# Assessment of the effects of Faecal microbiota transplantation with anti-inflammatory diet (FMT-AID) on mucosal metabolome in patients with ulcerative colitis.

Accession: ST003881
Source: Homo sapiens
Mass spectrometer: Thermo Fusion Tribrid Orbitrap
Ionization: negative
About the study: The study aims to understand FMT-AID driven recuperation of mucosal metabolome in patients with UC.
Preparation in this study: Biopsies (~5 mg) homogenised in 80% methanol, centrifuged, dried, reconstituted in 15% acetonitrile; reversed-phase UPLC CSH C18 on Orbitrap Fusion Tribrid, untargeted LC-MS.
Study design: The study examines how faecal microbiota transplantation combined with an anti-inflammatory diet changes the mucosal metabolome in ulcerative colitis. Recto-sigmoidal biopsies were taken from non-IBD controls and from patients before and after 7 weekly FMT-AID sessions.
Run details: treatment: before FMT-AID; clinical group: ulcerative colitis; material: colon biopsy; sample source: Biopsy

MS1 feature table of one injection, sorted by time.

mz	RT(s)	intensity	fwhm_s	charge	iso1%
497.142	322	5.6e4	9	-	-
552.095	322	4.6e4	7	-	-
261.041	322	4.6e4	9	-	-
470.669	322	4.4e4	12	2	39
257.057	322	3.9e4	18	-	-
351.013	322	3.7e4	9	-	-
118.927	322	3.6e4	542	-	-
238.913	322	2.8e4	140	-	-
249.088	322	2.3e4	9	-	-
235.109	322	2.0e4	9	-	-
349.013	322	1.7e4	7	-	-
323.042	322	1.7e4	7	-	-
229.156	322	1.7e4	11	-	-
330.204	322	1.7e4	16	-	-
293.052	322	1.3e4	9	-	-
670.306	322	1.2e4	9	-	-
359.194	322	1.1e4	11	-	-
338.136	322	1.0e4	9	-	-
162.934	322	8.2e3	25	-	-
340.993	322	7.1e3	11	-	-
273.052	324	8.9e4	20	1	13
298.141	324	8.3e4	9	-	-
461.998	324	2.9e4	9	-	-
443.993	324	2.8e4	9	-	-
469.015	324	2.3e4	9	-	-
238.054	324	2.0e4	11	-	-
329.029	324	1.8e4	9	-	-
678.347	324	1.6e4	12	-	-
293.060	324	1.4e4	12	-	-
143.071	324	1.3e4	206	-	-
367.199	324	1.3e4	11	-	-
506.201	324	1.3e4	7	-	-
390.016	324	1.2e4	7	-	-
511.981	324	9.9e3	9	-	-
392.158	324	9.5e3	7	-	-
475.032	324	9.4e3	9	-	-
147.066	324	9.2e3	30	-	-
284.991	324	9.1e3	68	-	-
272.162	326	5.1e4	14	-	-
456.210	326	5.0e4	11	-	-
583.360	326	4.2e4	9	-	-
387.189	326	2.7e4	16	-	-
572.269	326	1.7e4	9	-	-
258.146	326	1.5e4	9	-	-
466.194	326	1.5e4	9	-	-
278.115	326	1.2e4	9	-	-
139.040	326	8.6e3	53	-	-
291.135	328	1.1e5	9	-	-
142.066	328	6.3e4	9	-	-
497.189	328	5.6e4	9	-	-
345.053	328	4.2e4	12	-	-
199.088	328	2.3e4	11	-	-
464.215	328	2.2e4	7	-	-
245.114	328	2.1e4	18	-	-
307.076	328	1.5e4	9	-	-
262.084	328	1.4e4	23	-	-
385.209	328	1.2e4	30	-	-
264.013	328	9.0e3	48	-	-
485.563	328	8.6e3	48	-	-
91.013	329	4.6e4	18	-	-
513.341	329	4.3e4	11	1	28
295.128	329	3.7e4	16	-	-
328.188	329	3.5e4	14	-	-
468.319	329	1.3e4	11	-	-
713.364	329	1.3e4	7	-	-
513.268	329	1.1e4	12	-	-
400.220	329	7.2e3	9	-	-
660.132	329	7.0e3	27	-	-
240.994	331	1.3e5	9	-	-
227.104	331	1.2e5	9	1	11
400.198	331	1.1e5	9	1	18
259.076	331	6.9e4	11	-	-
331.061	331	3.8e4	9	-	-
257.984	331	3.2e4	7	-	-
302.136	331	3.1e4	14	-	-
393.142	331	2.6e4	9	-	-
754.271	331	2.5e4	7	-	-
381.215	331	2.4e4	12	-	-
541.300	331	2.4e4	7	-	-
416.215	331	2.3e4	12	-	-
394.056	331	2.2e4	9	-	-
163.941	331	1.0e4	75	-	-
369.861	331	9.9e3	30	-	-
357.098	331	9.1e3	12	-	-
142.929	331	8.9e3	37	-	-
249.038	333	7.4e4	9	-	-
372.189	333	4.8e4	11	-	-
190.051	333	4.0e4	16	-	-
295.140	333	3.9e4	9	-	-
566.208	333	2.4e4	9	-	-
293.114	333	1.7e4	9	-	-
219.087	333	1.6e4	7	-	-
629.074	333	1.5e4	110	-	-
291.884	333	1.2e4	108	-	-
105.018	333	8.3e3	14	-	-
116.942	333	7.9e3	21	-	-
219.051	335	5.6e4	16	-	-
330.167	335	4.1e4	14	-	-
302.172	335	3.7e4	12	-	-
279.099	335	3.4e4	9	-	-
284.125	335	2.3e4	12	-	-
374.157	335	2.0e4	16	-	-
127.040	335	2.0e4	28	-	-
208.062	335	1.8e4	11	-	-
272.967	335	1.2e4	107	-	-
576.232	335	1.1e4	20	-	-
112.972	335	8.3e3	28	-	-
429.211	337	6.7e4	11	1	20
291.045	337	5.9e4	18	-	-
399.189	337	5.2e4	11	-	-
161.082	337	2.1e4	20	-	-
99.045	337	1.5e4	112	-	-
366.131	337	1.4e4	12	-	-
176.035	337	1.2e4	73	-	-
450.200	337	1.2e4	7	-	-
470.226	337	1.1e4	7	-	-
345.178	337	8.9e3	7	-	-
232.945	337	7.6e3	14	-	-
169.087	337	7.1e3	41	-	-
523.216	338	4.5e4	11	1	29
142.051	338	4.4e4	28	-	-
312.193	338	2.7e4	12	-	-
289.980	338	2.6e4	9	-	-
148.044	338	2.6e4	14	-	-
516.243	338	2.5e4	12	-	-
388.173	338	2.2e4	11	-	-
324.037	338	2.1e4	112	-	-
326.029	338	2.0e4	9	-	-
373.173	338	9.4e3	11	-	-
650.052	338	8.9e3	110	-	-
398.205	338	8.3e3	21	-	-
275.032	340	6.6e4	9	-	-
90.994	340	4.9e4	53	-	-
192.030	340	3.8e4	16	-	-
320.012	340	3.0e4	7	-	-
225.897	340	2.4e4	165	-	-
427.220	340	1.9e4	9	-	-
229.874	340	1.7e4	107	-	-
388.000	340	1.3e4	7	-	-
341.183	340	1.1e4	41	-	-
112.988	340	1.0e4	21	-	-
430.231	340	1.0e4	7	-	-
116.931	340	8.9e3	68	-	-
286.970	340	8.7e3	12	-	-
291.099	342	4.8e4	9	-	-
229.156	342	3.7e4	11	-	-
298.177	342	2.1e4	12	-	-
428.288	342	2.0e4	11	-	-
174.020	342	1.6e4	18	-	-
351.130	342	1.5e4	7	-	-
393.178	342	1.4e4	9	-	-
184.062	342	1.1e4	393	-	-
359.194	342	9.3e3	9	-	-
376.086	342	9.1e3	41	-	-
222.950	342	7.9e3	59	-	-
314.172	344	7.2e4	11	1	16
220.062	344	4.6e4	23	-	-
431.179	344	3.0e4	11	-	-
124.040	344	2.3e4	457	-	-
360.178	344	2.0e4	14	-	-
336.120	344	1.5e4	9	-	-
222.077	344	1.4e4	9	-	-
461.189	344	1.1e4	12	-	-
430.195	344	7.6e3	7	-	-
241.883	344	7.3e3	11	-	-
240.903	344	7.1e3	9	-	-
284.162	345	5.4e4	12	1	16
292.131	345	5.1e4	11	-	-
91.013	345	4.7e4	23	-	-
686.301	345	4.3e4	9	-	-
322.141	345	3.1e4	11	-	-
188.035	345	2.5e4	23	-	-
342.131	345	2.2e4	11	-	-
444.210	345	2.0e4	11	-	-
366.215	345	1.9e4	12	-	-
444.247	345	1.5e4	11	-	-
195.066	345	7.7e3	7	-	-
158.082	347	1.0e5	12	-	-
190.051	347	8.8e4	12	-	-
128.017	347	3.6e4	21	-	-
590.279	347	2.9e4	9	-	-
253.047	347	2.1e4	14	-	-
112.999	347	2.0e4	16	-	-
649.082	347	1.3e4	164	-	-
689.074	347	1.3e4	100	-	-
283.057	347	1.2e4	20	-	-
586.284	347	9.6e3	7	-	-
172.007	347	8.4e3	14	-	-
105.018	347	7.4e3	23	-	-
90.994	349	4.7e4	16	-	-
380.147	349	3.2e4	9	-	-
206.046	349	2.7e4	11	-	-
234.041	349	1.5e4	9	-	-
387.189	349	1.2e4	12	-	-
445.194	349	1.1e4	12	-	-
141.056	349	1.0e4	240	-	-
511.325	349	9.6e3	7	-	-
169.051	349	8.5e3	36	-	-
259.934	349	8.3e3	28	-	-
465.583	351	4.0e4	108	-	-
584.378	351	2.9e4	9	-	-
350.136	351	2.7e4	12	-	-
247.023	351	1.7e4	78	-	-
394.139	351	1.3e4	9	-	-
309.102	351	1.2e4	215	-	-
458.226	351	1.2e4	12	-	-
348.157	351	7.9e3	20	-	-
156.895	351	7.0e3	41	-	-
624.264	353	4.9e4	11	1	30
403.220	353	2.9e4	9	-	-
328.188	353	2.6e4	12	-	-
373.209	353	1.8e4	11	-	-
279.099	353	1.8e4	7	-	-
412.220	353	1.2e4	39	-	-
394.125	353	8.2e3	27	-	-
294.954	353	7.5e3	12	-	-
681.285	354	1.2e5	11	1	35
684.304	354	2.7e4	7	1	62
484.203	354	1.7e4	12	-	-
176.952	354	9.0e3	64	-	-
139.004	354	8.8e3	78	-	-
410.157	356	4.0e4	9	-	-
656.363	356	3.6e4	11	1	34
515.284	356	3.4e4	9	-	-
357.215	356	2.4e4	11	-	-
503.200	356	2.0e4	9	-	-
436.184	356	1.0e4	7	-	-
233.947	356	9.6e3	41	-	-
401.204	356	9.3e3	7	-	-
299.919	356	8.3e3	34	-	-
342.167	358	5.3e4	11	-	-
202.018	358	3.5e4	28	-	-
328.152	358	3.1e4	14	-	-
522.184	358	3.0e4	7	-	-
324.193	358	2.4e4	12	-	-
575.305	358	1.8e4	9	-	-
289.886	358	1.4e4	133	-	-
369.178	358	1.3e4	18	-	-
93.034	358	1.3e4	7	-	-
374.147	358	1.1e4	9	-	-
281.112	360	1.1e5	9	-	-
138.056	360	8.9e4	11	-	-
661.319	360	3.8e4	9	1	24
182.046	360	3.5e4	11	-	-
470.166	360	2.9e4	9	-	-
343.083	360	2.2e4	7	-	-
349.100	360	2.0e4	9	-	-
601.336	360	1.7e4	14	-	-
426.561	360	1.6e4	75	-	-
833.373	360	1.4e4	7	-	-
653.837	360	1.2e4	7	-	-
89.026	360	1.1e4	36	-	-
359.055	360	1.0e4	7	-	-
187.942	360	9.6e3	60	-	-
247.055	360	9.2e3	12	-	-
174.961	360	8.8e3	41	-	-
438.567	360	8.1e3	11	-	-
446.072	361	3.6e4	107	-	-
606.075	361	2.9e4	238	-	-
393.123	361	2.8e4	75	-	-
90.995	361	2.8e4	11	-	-
291.045	361	2.6e4	14	-	-
213.067	361	1.9e4	12	-	-
668.096	361	1.8e4	133	-	-
527.213	361	1.8e4	7	-	-
685.359	361	1.2e4	7	-	-
468.561	361	1.0e4	44	-	-
226.928	361	9.8e3	92	-	-
183.066	361	9.5e3	27	-	-
415.220	361	8.6e3	27	-	-
162.934	361	8.5e3	37	-	-
196.025	361	6.9e3	11	-	-
91.013	363	4.2e4	11	-	-
356.183	363	2.9e4	9	-	-
466.085	363	1.4e4	110	-	-
460.108	363	1.3e4	75	-	-
364.151	363	1.1e4	20	-	-
373.173	363	9.2e3	9	-	-
71.014	363	8.6e3	36	-	-
123.028	363	8.0e3	44	-	-
421.884	363	7.8e3	44	-	-
264.013	363	7.6e3	23	-	-
276.088	365	4.2e4	7	-	-
289.065	365	3.6e4	9	-	-
660.275	365	2.2e4	9	-	-
355.199	365	1.8e4	16	-	-
527.284	365	1.7e4	11	-	-
516.231	365	1.4e4	11	-	-
603.254	365	1.2e4	7	-	-
371.194	365	1.1e4	27	-	-
427.220	365	1.1e4	9	-	-
755.386	365	1.1e4	7	-	-
376.067	365	9.7e3	16	-	-
286.908	365	8.0e3	21	-	-
605.316	367	3.1e4	9	-	-
529.263	367	2.6e4	11	-	-
899.449	367	1.4e4	9	-	-
399.189	367	1.2e4	16	-	-
469.591	367	9.3e3	18	-	-
336.043	367	7.6e3	12	-	-
428.288	367	7.6e3	7	-	-
610.059	367	7.3e3	16	-	-
613.332	369	2.3e4	9	-	-
525.268	369	1.7e4	9	-	-
394.162	369	1.7e4	9	-	-
325.862	369	1.7e4	112	-	-
316.033	369	1.6e4	39	-	-
398.205	369	1.2e4	9	-	-
167.035	369	1.2e4	196	-	-
543.279	369	1.1e4	9	-	-
508.877	369	1.1e4	135	-	-
746.286	369	1.0e4	16	-	-
171.947	369	9.2e3	43	-	-
171.103	369	8.9e3	133	-	-
159.894	369	8.2e3	32	-	-
109.029	369	7.9e3	39	-	-
157.012	370	4.7e4	316	-	-
146.961	370	4.4e4	409	-	-
175.959	370	4.2e4	320	-	-
91.013	370	4.1e4	14	-	-
371.901	370	2.0e4	101	-	-
218.982	370	1.8e4	174	-	-
701.384	370	1.7e4	9	-	-
585.301	370	1.5e4	9	-	-
174.951	370	1.2e4	317	-	-
89.015	370	1.2e4	132	-	-
456.247	370	1.2e4	11	-	-
385.210	370	1.1e4	20	-	-
455.226	370	9.3e3	9	-	-
444.247	370	8.7e3	7	-	-
237.930	370	8.6e3	37	-	-
286.970	370	8.4e3	28	-	-
369.861	370	7.9e3	16	-	-
163.941	370	7.2e3	28	-	-
190.888	370	7.0e3	14	-	-
251.104	372	4.4e4	9	-	-
387.225	372	2.8e4	14	-	-
344.219	372	1.9e4	9	-	-
514.893	372	1.1e4	64	-	-
352.854	372	9.8e3	69	-	-
116.915	372	7.6e3	43	-	-
227.129	372	6.9e3	64	-	-
411.127	374	6.2e4	11	-	-
246.039	374	3.1e4	9	-	-
428.215	374	2.9e4	14	-	-
518.283	374	2.1e4	9	-	-
348.059	374	1.4e4	28	-	-
193.952	374	1.0e4	176	-	-
132.868	374	1.0e4	82	-	-
246.968	374	9.8e3	112	-	-
195.030	374	9.7e3	37	-	-
156.030	374	8.5e3	9	-	-
326.904	374	7.5e3	41	-	-
252.904	374	7.2e3	23	-	-
413.241	376	7.1e4	11	1	20
787.458	376	6.3e4	11	1	43
369.215	376	4.6e4	11	-	-
413.204	376	3.6e4	12	-	-
500.309	376	2.3e4	11	-	-
489.572	376	1.4e4	92	-	-
689.356	376	1.2e4	7	-	-
263.029	376	1.0e4	9	-	-
401.204	376	9.3e3	7	-	-
118.051	376	8.4e3	94	-	-
225.113	376	8.0e3	55	-	-
763.357	377	1.0e5	9	2	72
445.231	377	9.2e4	11	1	18
564.316	377	2.6e4	11	-	-
774.349	377	1.7e4	9	-	-
237.062	377	8.9e3	108	-	-
627.122	377	8.8e3	80	-	-
142.929	377	8.2e3	16	-	-
228.051	377	8.2e3	52	-	-
153.056	377	7.1e3	18	-	-
315.097	379	5.9e4	9	1	14
233.103	379	2.9e4	7	-	-
477.566	379	1.8e4	140	-	-
375.878	379	1.3e4	71	-	-
470.226	379	1.3e4	34	-	-
320.075	379	9.5e3	7	-	-
201.077	379	8.5e3	37	-	-
197.902	379	7.7e3	16	-	-
252.088	381	9.7e4	11	1	12
126.002	381	6.4e4	12	-	-
381.215	381	4.5e4	11	1	18
237.979	381	2.2e4	12	-	-
284.162	381	2.0e4	16	-	-
112.999	381	1.9e4	34	-	-
545.745	381	1.9e4	7	-	-
248.018	381	1.6e4	46	-	-
219.952	381	1.4e4	190	-	-
446.574	381	1.2e4	91	-	-
105.019	381	9.0e3	25	-	-
112.972	381	8.9e3	87	-	-
178.978	383	6.5e4	219	-	-
759.299	383	3.2e4	9	-	-
557.342	383	3.0e4	11	1	32
616.295	383	2.5e4	9	-	-
317.042	383	2.3e4	68	-	-
854.391	383	2.1e4	9	-	-
